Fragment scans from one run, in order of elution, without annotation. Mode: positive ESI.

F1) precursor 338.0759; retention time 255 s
80.9472 | 14
191.8714 | 31
278.8937 | 21
281.0493 | 19
296.8880 | 29
331.1815 | 22
336.1934 | 25
336.2612 | 26
338.0761 | 100

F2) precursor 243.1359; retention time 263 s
83.0198 | 8
154.0822 | 10
221.1486 | 9
237.0801 | 11
243.1359 | 100

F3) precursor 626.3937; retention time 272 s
479.0014 | 3
540.0165 | 4
541.0135 | 3
623.0328 | 100
624.0342 | 23
626.4000 | 5

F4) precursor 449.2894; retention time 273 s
129.0660 | 11
230.0389 | 9
235.9925 | 9
274.8804 | 7
276.9183 | 10
277.0743 | 9
310.8293 | 5
335.1692 | 13
388.1725 | 7
409.0620 | 6
447.2670 | 6
449.2878 | 100

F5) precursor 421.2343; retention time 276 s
238.9965 | 6
288.9233 | 4
305.2102 | 6
314.2112 | 8
321.1422 | 31
324.7894 | 6
340.1017 | 4
357.2874 | 8
362.2338 | 5
373.2608 | 10
382.6649 | 9
387.1747 | 7
419.3133 | 6
421.2367 | 100

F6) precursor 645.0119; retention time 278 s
242.9584 | 60
245.1331 | 62
272.7932 | 45
315.1983 | 74
352.9013 | 49
370.0243 | 53
465.1235 | 45
498.7303 | 53
501.0641 | 49
517.1838 | 60
526.1320 | 55
531.0349 | 49
547.7438 | 60
584.8330 | 53
586.7380 | 64
621.0738 | 43
624.9705 | 60
645.0081 | 100

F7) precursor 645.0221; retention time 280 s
311.0971 | 26
315.1591 | 40
372.1568 | 28
382.7857 | 65
386.0284 | 31
459.9169 | 38
466.8311 | 40
506.7921 | 23
601.4906 | 35
604.1053 | 35
621.2531 | 28
645.0164 | 100

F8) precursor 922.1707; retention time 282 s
107.9655 | 7
258.8274 | 10
301.1425 | 100
302.1398 | 12
407.0087 | 10
427.9869 | 7
499.0755 | 8
575.8785 | 8
618.6690 | 8
677.0010 | 9
678.9649 | 8
751.5391 | 8
751.8373 | 12
760.1151 | 8
790.8448 | 7
807.0085 | 7
831.5681 | 8
902.1737 | 14

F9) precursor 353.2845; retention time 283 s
77.0083 | 23
95.0121 | 6
107.9672 | 14
129.0655 | 8
131.0907 | 9
155.1809 | 5
163.1172 | 10
226.9556 | 10
276.8668 | 8
285.2646 | 10
313.2896 | 46
331.3104 | 100
332.3043 | 32
336.3469 | 6

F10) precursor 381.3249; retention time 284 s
111.0335 | 8
169.0677 | 6
194.9431 | 5
225.0065 | 7
301.1952 | 9
323.1873 | 6
356.7101 | 7
359.8854 | 4
363.3135 | 10
365.2983 | 10
379.2805 | 6
381.3294 | 100

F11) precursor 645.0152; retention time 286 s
128.9588 | 54
179.1046 | 42
200.9517 | 35
272.8047 | 100
293.1364 | 65
360.7974 | 58
378.7870 | 52
403.7911 | 44
530.8542 | 33
588.4070 | 50
627.0641 | 65

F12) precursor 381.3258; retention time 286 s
80.9519 | 40
258.8653 | 66
281.1167 | 66
284.8389 | 77
307.9740 | 77
318.9844 | 57
320.9788 | 62
350.2413 | 70
351.2971 | 100
363.2960 | 62

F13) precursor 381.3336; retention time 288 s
150.0535 | 9
179.1559 | 5
253.1857 | 9
315.8078 | 7
317.3725 | 9
322.1748 | 5
323.1227 | 7
381.3292 | 100

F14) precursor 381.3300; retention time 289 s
115.9629 | 7
243.0081 | 16
278.8495 | 6
295.1339 | 8
297.0730 | 6
301.0124 | 6
314.8558 | 11
321.2401 | 6
349.2845 | 5
363.3265 | 15
381.3313 | 100

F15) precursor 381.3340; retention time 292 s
226.9557 | 7
262.9243 | 9
269.0326 | 6
323.1994 | 7
335.1424 | 10
363.3381 | 8
364.2812 | 7
381.3326 | 100

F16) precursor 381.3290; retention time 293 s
156.9414 | 5
177.0843 | 5
182.0445 | 7
192.1346 | 5
196.8642 | 3
243.9143 | 3
263.0066 | 5
271.1710 | 9
280.2965 | 8
322.9111 | 5
343.2323 | 8
348.2967 | 5
363.3421 | 5
364.2263 | 4
364.3281 | 3
366.2947 | 5
366.3287 | 6
381.3280 | 100

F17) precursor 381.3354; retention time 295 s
97.0981 | 64
145.0395 | 100
148.0008 | 96
160.1661 | 62
191.9187 | 76
252.8781 | 36
272.8580 | 60
295.2678 | 48
295.2949 | 38
302.0084 | 56
316.8692 | 56
319.1870 | 46
347.2981 | 72
361.1968 | 56
363.3289 | 36
365.3014 | 72
366.1474 | 66
379.1721 | 58

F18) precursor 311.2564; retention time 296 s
80.9475 | 11
192.8486 | 7
247.2024 | 4
249.1850 | 6
250.8018 | 4
251.0673 | 6
308.7737 | 12
309.1323 | 7
309.1862 | 15
309.2482 | 7
311.2567 | 100

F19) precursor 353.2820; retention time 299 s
75.0236 | 10
77.0044 | 15
78.0039 | 7
87.0607 | 7
89.0268 | 7
90.9774 | 6
97.1084 | 8
99.0632 | 18
131.0884 | 13
147.0841 | 9
221.0730 | 7
285.2579 | 8
295.2845 | 8
313.2973 | 30
331.3038 | 100
332.3058 | 9
349.3214 | 8
353.2842 | 12

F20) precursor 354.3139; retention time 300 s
75.0271 | 11
77.0077 | 10
85.1017 | 11
101.0577 | 11
113.0796 | 15
117.0732 | 27
131.0886 | 13
147.0804 | 35
157.1091 | 12
158.8838 | 12
295.2823 | 27
303.2028 | 10
313.2956 | 66
331.3060 | 100
332.3047 | 26
333.3027 | 20
349.3121 | 30
354.3166 | 40

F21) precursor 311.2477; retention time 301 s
77.0042 | 93
80.9440 | 41
208.8630 | 46
250.8133 | 93
268.8023 | 81
276.8777 | 49
287.9716 | 100
309.3216 | 59

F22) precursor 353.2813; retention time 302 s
77.0070 | 7
99.0613 | 7
107.0522 | 7
113.0790 | 10
117.0765 | 25
129.0744 | 7
129.9852 | 8
147.0854 | 13
197.1734 | 7
241.9545 | 8
245.2396 | 9
267.2696 | 7
295.2856 | 23
313.2934 | 21
314.2838 | 7
331.3056 | 100
332.3052 | 11
349.3249 | 12

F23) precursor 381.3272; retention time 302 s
80.9478 | 8
127.0315 | 5
129.0495 | 9
219.9005 | 6
231.0291 | 8
248.9211 | 10
284.0962 | 8
365.2916 | 12
381.3304 | 100

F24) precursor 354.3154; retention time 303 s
75.0262 | 15
77.0034 | 6
83.0826 | 5
95.0185 | 6
99.0620 | 5
101.0424 | 9
131.0877 | 21
132.0901 | 14
147.0873 | 13
295.2807 | 7
313.2914 | 18
314.2961 | 7
328.6716 | 6
331.2280 | 8
331.3051 | 100
331.8397 | 6
332.3043 | 16
354.3192 | 30

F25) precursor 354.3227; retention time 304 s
77.0037 | 26
99.0596 | 17
111.0593 | 13
125.1329 | 10
129.0720 | 12
131.0848 | 19
147.0848 | 22
149.1017 | 14
162.8853 | 10
252.0586 | 10
295.2809 | 17
313.2946 | 30
314.2960 | 23
331.3014 | 100
332.3017 | 38
349.3135 | 26
350.3100 | 11
354.3219 | 28

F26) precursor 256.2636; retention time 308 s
80.9466 | 9
102.0896 | 8
121.0675 | 7
135.0826 | 12
138.9062 | 6
158.9344 | 9
159.0194 | 6
198.8661 | 10
254.2378 | 5
256.2674 | 100

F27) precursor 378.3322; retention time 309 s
86.9164 | 36
243.8454 | 31
308.2475 | 38
338.6799 | 21
343.8787 | 23
365.3010 | 27
378.3372 | 100

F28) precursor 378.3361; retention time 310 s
90.9758 | 16
209.0831 | 15
216.8795 | 19
291.9171 | 16
298.8318 | 18
333.8018 | 18
361.2996 | 10
378.3373 | 100

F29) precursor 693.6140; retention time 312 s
140.0661 | 7
164.0045 | 8
182.0573 | 6
195.1444 | 7
209.1258 | 5
252.9911 | 6
345.1663 | 8
365.1394 | 10
420.8903 | 9
424.3434 | 6
470.1524 | 6
520.7302 | 8
528.0329 | 6
643.7968 | 7
660.9686 | 7
675.6107 | 10
676.6070 | 10
693.6125 | 100

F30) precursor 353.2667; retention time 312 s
77.0057 | 14
85.0476 | 6
97.0986 | 7
99.0608 | 7
117.0745 | 8
127.0932 | 9
131.0899 | 13
147.0843 | 17
153.1695 | 6
167.1109 | 7
175.1157 | 6
271.2430 | 8
297.1514 | 6
313.2920 | 37
331.3036 | 45
332.3057 | 18
351.2060 | 7
353.2708 | 100

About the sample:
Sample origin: Homo sapiens
MS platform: maXis
Study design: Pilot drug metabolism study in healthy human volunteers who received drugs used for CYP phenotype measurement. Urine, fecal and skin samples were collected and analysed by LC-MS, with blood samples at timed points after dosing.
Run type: standard
Study: DrugMetabolism
Accession: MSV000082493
